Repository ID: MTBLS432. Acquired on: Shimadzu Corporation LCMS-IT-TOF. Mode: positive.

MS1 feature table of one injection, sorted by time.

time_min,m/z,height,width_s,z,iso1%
22.39,106.041,1.6e5,19,-,-
22.39,181.012,4.1e4,8,-,-
22.44,173.076,7.4e4,7,-,-
22.47,95.058,1.3e5,7,-,-
22.49,148.999,4.7e4,10,-,-
22.49,184.991,4.2e4,6,-,-
22.50,105.410,2.0e4,70,-,-
22.50,145.254,1.7e4,9,-,-
22.55,139.993,3.7e4,11,-,-
22.57,74.056,8.3e4,8,-,-
22.57,173.081,4.0e4,8,-,-
22.60,115.084,9.3e4,4,-,-
22.62,81.042,7.9e4,28,-,-
22.62,74.094,4.9e4,9,-,-
22.62,145.987,2.8e4,10,-,-
22.64,107.961,4.4e4,8,-,-
22.65,106.043,2.1e5,4,-,-
22.65,124.084,4.0e4,12,-,-
22.67,152.047,7.7e4,5,-,-
22.69,136.042,1.1e5,8,-,-
22.69,173.074,8.8e4,15,-,-
22.69,103.067,3.4e4,10,-,-
22.69,105.161,2.4e4,6,-,-
22.70,107.966,4.4e4,17,-,-
22.70,139.987,3.2e4,13,-,-
22.72,132.530,1.3e5,9,-,-
22.75,105.156,2.0e4,6,-,-
22.79,92.035,2.7e4,8,-,-
22.84,132.004,2.1e5,11,-,-
22.87,190.958,1.8e5,17,-,-
22.89,170.090,3.7e4,11,-,-
22.90,74.058,1.3e5,7,-,-
22.90,136.045,8.7e4,6,-,-
22.94,111.019,1.8e5,16,-,-
22.95,74.094,5.0e4,9,-,-
22.97,139.987,2.7e4,11,-,-
22.99,112.015,1.8e5,4,-,-
22.99,81.042,5.2e4,30,-,-
23.00,136.048,6.6e4,8,-,-
23.00,107.961,4.7e4,18,-,-
